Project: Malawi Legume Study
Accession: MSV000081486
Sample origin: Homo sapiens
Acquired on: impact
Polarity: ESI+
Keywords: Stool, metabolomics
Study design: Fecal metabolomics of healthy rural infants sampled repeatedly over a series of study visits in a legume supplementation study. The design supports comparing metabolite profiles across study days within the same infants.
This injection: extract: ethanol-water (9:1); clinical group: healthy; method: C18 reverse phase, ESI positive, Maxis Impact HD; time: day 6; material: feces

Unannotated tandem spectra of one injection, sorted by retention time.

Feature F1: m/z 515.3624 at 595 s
515.3585|100%
513.4706|9%
513.2621|14%
512.3705|6%
511.8278|6%
469.3170|9%
453.2538|6%
427.2527|7%
403.1073|7%
403.0119|6%
399.9359|11%
399.1997|6%
378.8723|7%
371.2269|11%
357.2678|8%
332.9547|6%
331.9496|6%
328.1636|9%
319.1846|6%
312.9346|6%
311.9333|7%
293.1822|10%
282.0929|8%
263.9673|12%
252.0890|8%
248.9689|8%
239.1315|6%
226.9525|20%
219.0985|8%
193.0795|7%
191.0130|6%
158.9608|6%
155.1014|6%
153.1373|9%
151.1537|9%
141.0479|6%

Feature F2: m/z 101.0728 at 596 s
101.0705|100%
98.0935|2%
83.0846|5%
82.0640|2%

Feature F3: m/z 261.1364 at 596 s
230.1311|16%
222.9770|14%
216.0027|24%
207.1009|23%
193.0231|19%
179.1035|27%
175.1215|29%
164.1062|23%
148.0092|19%
126.0289|80%
90.9750|100%

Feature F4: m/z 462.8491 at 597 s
461.2521|12%
460.3377|8%
460.2404|9%
440.8740|12%
421.0036|7%
418.8474|7%
414.9559|20%
395.1590|7%
386.9667|11%
336.9848|9%
331.2749|7%
326.8689|7%
315.1914|9%
287.0876|7%
265.1082|7%
263.9604|17%
241.9767|7%
235.9627|29%
228.9742|8%
228.9497|7%
226.9551|100%
213.9794|19%
208.8861|7%
207.9606|7%
195.9697|21%
195.1047|7%
191.0166|9%
190.0229|13%
168.0322|8%
158.9628|76%
132.9891|10%
123.1102|7%
122.0759|8%
108.9801|8%
90.9762|46%
90.9443|7%

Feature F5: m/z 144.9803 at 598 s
144.9808|29%
131.9622|11%
121.9658|100%
85.0393|4%

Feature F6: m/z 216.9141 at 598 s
177.0493|13%
173.9919|17%
173.9743|17%
170.9673|18%
158.0792|22%
148.0022|14%
109.0756|13%
105.0005|13%
90.9764|59%
80.9473|100%

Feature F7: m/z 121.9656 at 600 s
121.9652|100%
83.0562|13%
82.0639|13%
81.0413|10%
79.0523|10%

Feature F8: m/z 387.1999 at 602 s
387.1984|100%
385.2966|15%
385.2612|79%
385.2106|9%
378.9554|6%
345.1781|5%
342.0248|5%
341.9778|8%
341.1891|21%
339.3478|5%
321.1370|9%
304.9907|5%
303.9644|5%
284.9594|4%
283.1558|14%
256.0186|5%
255.1188|4%
238.9805|5%
234.0242|4%
224.0687|9%
216.9200|5%
213.9810|5%
210.9902|5%
197.0751|6%
191.0191|11%
190.0331|10%
183.0527|5%
169.0344|13%
168.0381|19%
152.0153|4%
123.0422|14%
121.0626|7%
101.0059|5%
82.9441|5%

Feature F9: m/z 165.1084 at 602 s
148.0800|7%
148.0054|5%
125.0814|7%
124.0870|100%
107.0600|8%
105.0418|4%
85.0328|4%
84.0453|4%
80.9504|4%

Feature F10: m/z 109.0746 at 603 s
109.0766|100%
108.0788|18%

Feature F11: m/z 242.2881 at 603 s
242.2844|100%
224.1369|6%
216.0781|7%
213.9836|8%
213.9414|7%
201.1010|5%
195.9755|11%
184.9986|8%
175.9322|9%
175.0375|8%
172.1145|6%
168.0710|6%
152.9646|10%
143.0795|6%
132.0015|6%
90.9765|5%
85.0967|11%

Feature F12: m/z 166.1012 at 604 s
166.0974|100%
154.8363|3%
148.0866|8%
125.0743|10%
124.0858|80%
84.0447|5%

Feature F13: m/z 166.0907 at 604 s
148.0869|4%
125.0775|8%
124.0865|100%
107.0590|5%
84.0424|6%

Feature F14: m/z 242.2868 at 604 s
242.2834|100%
223.0855|5%
213.9798|14%
200.1238|7%
198.0922|4%
195.9657|6%
195.1133|5%
184.9858|5%
184.8936|5%
175.0350|8%
173.9831|12%
173.0189|5%
169.0810|4%
167.0514|9%
162.1009|10%
158.0711|7%
107.9651|11%
90.9775|6%
85.1004|9%

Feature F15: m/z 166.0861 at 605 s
148.0879|10%
125.0822|11%
124.0859|100%
84.0448|6%

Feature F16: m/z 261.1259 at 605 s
259.1183|22%
220.1657|20%
205.1716|22%
193.0045|20%
178.0371|21%
176.9979|27%
161.0150|18%
159.9705|13%
149.0611|24%
136.8267|27%
126.0271|23%
125.9973|21%
124.0835|27%
122.0710|17%
105.0022|18%
91.9783|14%
90.9764|100%
87.9716|18%

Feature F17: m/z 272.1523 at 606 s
272.1511|100%
270.2764|34%
270.1540|6%
256.1051|5%
246.1353|8%
231.1407|10%
230.2572|5%
230.1376|24%
227.0663|5%
224.9833|7%
205.0459|7%
189.1038|12%
170.0326|10%
168.0335|7%
154.1198|7%
106.0694|12%

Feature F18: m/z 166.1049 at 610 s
148.0859|14%
125.0698|22%
124.0865|100%
84.0461|7%

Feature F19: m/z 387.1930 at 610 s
387.1974|100%
385.2988|8%
385.2576|34%
381.3698|4%
345.2370|3%
343.2689|3%
342.0216|6%
341.1900|4%
317.2076|3%
313.9487|6%
301.8135|4%
257.0670|5%
250.9745|4%
234.0337|5%
231.9454|4%
229.0909|4%
195.9769|4%
195.0972|4%
193.0849|3%
191.0169|4%
184.8893|3%
183.0466|4%
181.9506|4%
177.9384|4%
173.9817|4%
170.0767|4%
169.0326|9%
162.9974|4%
156.9887|5%
155.9670|5%
153.0954|4%
151.0148|4%
149.0529|4%
147.9342|4%
132.9872|6%
87.9769|5%

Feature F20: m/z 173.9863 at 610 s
158.0677|76%
149.9688|100%
134.0578|79%
131.0798|86%
129.1022|62%

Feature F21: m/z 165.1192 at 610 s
148.0878|9%
147.0927|5%
131.0580|5%
125.0740|8%
125.0465|5%
124.0865|100%
124.0578|5%
124.0434|4%
123.0904|6%
107.0587|4%
84.0450|6%

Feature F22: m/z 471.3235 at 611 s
471.3299|100%
469.2421|9%
469.1892|4%
468.5376|4%
468.3016|5%
455.5432|4%
432.9630|3%
405.0414|4%
404.8795|4%
403.1422|4%
400.0611|5%
381.8634|4%
376.9826|6%
358.9286|3%
341.0170|4%
337.9415|3%
337.1041|9%
336.9358|3%
335.0803|6%
323.1433|4%
306.0707|4%
295.8905|5%
285.1052|4%
283.7113|5%
269.0035|4%
259.0048|5%
242.1633|4%
234.0298|3%
233.0237|8%
217.0799|3%
191.0145|7%
173.9893|3%
147.0135|3%
135.0015|5%
92.9804|4%
90.9759|9%

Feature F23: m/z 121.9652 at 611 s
121.9662|100%
82.0640|11%
80.0503|12%

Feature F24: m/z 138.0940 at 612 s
122.0715|42%
111.0732|100%
97.0814|51%

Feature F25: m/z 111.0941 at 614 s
111.0922|100%
97.0087|11%

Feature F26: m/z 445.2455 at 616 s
445.2420|100%
443.3356|40%
443.2466|8%
442.4459|4%
442.2395|3%
400.2384|3%
399.9320|3%
379.9904|5%
377.1709|3%
371.1539|3%
367.1795|3%
359.2031|3%
331.9567|3%
313.9940|3%
305.0238|3%
299.1446|4%
298.1643|5%
270.9661|3%
263.9614|4%
233.0269|4%
227.1045|5%
223.0920|3%
195.9751|5%
195.0954|6%
181.0820|5%
176.0794|5%
174.9943|3%
174.0161|6%
169.0359|3%
158.9693|8%
148.0103|9%
129.9950|3%
123.0428|5%
106.9671|4%
101.0682|4%
80.0211|4%

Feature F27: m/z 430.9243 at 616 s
429.4201|4%
429.2878|31%
429.2464|5%
429.2039|7%
428.3119|10%
428.2316|4%
428.1950|5%
362.9199|6%
361.1627|6%
345.0508|4%
295.8862|7%
226.9521|100%
190.9677|5%
161.0255|4%
158.9633|24%
151.0065|5%
123.1276|6%
123.0800|6%
90.9734|5%

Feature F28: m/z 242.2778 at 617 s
202.1013|34%
196.9551|45%
195.9801|47%
175.9588|35%
175.0119|37%
173.9894|53%
163.1200|50%
134.0969|37%
107.9713|27%
90.9751|100%
87.9755|45%

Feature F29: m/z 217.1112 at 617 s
215.1326|16%
198.0319|21%
173.9828|15%
159.0901|15%
148.9828|21%
148.0051|23%
137.1055|21%
134.0729|22%
90.9760|77%
80.9476|100%

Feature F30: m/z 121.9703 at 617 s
108.0679|67%
105.0663|81%
83.0588|96%
80.9433|100%

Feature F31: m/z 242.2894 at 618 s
213.9581|50%
201.1027|47%
195.9686|62%
190.1100|65%
183.0927|94%
158.9682|47%
107.9681|74%
99.1168|100%
90.9737|79%
87.9777|53%

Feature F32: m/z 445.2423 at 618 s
445.2413|100%
443.3340|32%
443.2870|15%
443.2289|6%
442.3255|6%
399.2372|11%
387.2203|4%
387.0090|6%
386.1789|6%
377.2500|5%
376.9456|6%
375.1286|5%
331.9448|23%
318.2123|5%
311.1602|4%
311.1271|9%
311.0112|4%
309.1414|5%
307.1560|6%
307.1208|4%
307.0068|4%
263.9567|7%
260.0394|5%
255.0534|4%
245.0772|4%
243.9444|10%
239.1324|6%
226.9523|12%
226.9281|4%
198.1166|6%
195.9729|8%
179.0700|5%
174.9965|7%
146.9966|5%
102.0707|4%
101.0679|4%

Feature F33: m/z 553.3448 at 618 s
553.3424|45%
551.6326|100%
551.3485|9%
551.2713|7%
551.2313|13%
550.8671|10%
550.6299|95%
550.5763|16%
550.4802|7%
512.9971|7%
501.8547|9%
461.8533|8%
457.4644|9%
454.9400|7%
421.8289|7%
416.9258|7%
409.1990|7%
408.8801|7%
398.0717|7%
355.1982|9%
330.8942|7%
298.9710|7%
293.8091|8%
271.0976|7%
270.0691|10%
261.0656|7%
228.1835|9%
217.0415|10%
208.1006|8%
200.9579|8%
195.9697|15%
177.1288|8%
153.0492|8%
133.0901|7%
90.9782|10%
87.0436|7%

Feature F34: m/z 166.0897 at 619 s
148.0887|4%
125.0846|6%
125.0695|6%
124.0865|100%
107.0640|5%
84.0429|12%

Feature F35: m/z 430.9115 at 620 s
429.2885|45%
429.2112|4%
428.3030|21%
428.2044|7%
426.8308|5%
414.9732|8%
365.1604|5%
362.9147|7%
360.9685|4%
353.0586|5%
320.9874|6%
320.8932|5%
317.9038|5%
307.1047|4%
302.3336|6%
296.9979|7%
295.1512|6%
295.0204|5%
294.9488|4%
293.2015|5%
263.1280|5%
256.1234|4%
236.9530|5%
234.1091|5%
233.0159|5%
227.9685|5%
226.9491|100%
218.9167|4%
217.0800|4%
216.9333|6%
197.0712|4%
158.9646|16%
101.0662|6%
90.9739|16%

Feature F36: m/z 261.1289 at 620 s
261.1290|100%
259.1411|6%
244.1558|6%
218.1196|6%
214.9861|7%
192.0214|7%
189.0851|5%
161.1005|5%
149.0821|4%
148.1016|8%
138.1039|7%
126.0273|10%
90.9752|42%

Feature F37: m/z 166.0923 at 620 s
148.0849|10%
125.0728|12%
124.0858|100%
84.0435|9%

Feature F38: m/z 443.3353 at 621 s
443.3314|100%
441.3095|22%
441.2791|24%
441.1451|15%
440.3111|10%
422.9782|10%
403.2199|11%
399.2362|32%
390.1671|11%
377.1746|19%
372.9701|14%
341.1983|24%
331.9409|30%
307.1120|9%
305.1444|12%
298.9744|10%
298.0242|10%
263.9601|9%
258.9923|14%
241.0484|13%
241.0057|15%
239.1194|10%
226.9439|17%
226.9247|17%
195.9742|28%
194.7757|11%
191.0147|44%
190.0195|13%
187.0271|9%
175.0311|9%
170.0313|18%
158.9204|9%
137.0547|9%
133.9930|12%
127.1081|11%
104.0019|10%

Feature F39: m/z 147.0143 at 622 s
133.9572|11%
123.9634|100%
122.9701|5%
121.9673|5%

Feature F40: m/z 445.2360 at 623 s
443.4456|9%
443.3315|100%
443.2415|17%
442.3330|12%
411.1508|8%
400.9631|10%
400.2712|9%
400.2318|8%
399.2375|17%
381.1786|11%
378.9911|9%
371.2260|9%
353.2299|18%
341.2011|8%
333.0993|18%
331.9474|21%
315.0706|11%
315.0380|8%
313.1198|9%
287.1542|9%
276.9522|8%
263.9554|17%
233.0321|8%
226.9616|12%
226.9238|10%
217.1254|9%
197.0711|12%
195.9705|19%
192.0337|9%
184.8908|8%
164.9269|12%
159.9686|9%
158.9628|12%
100.0848|9%
99.0467|8%
90.9754|17%
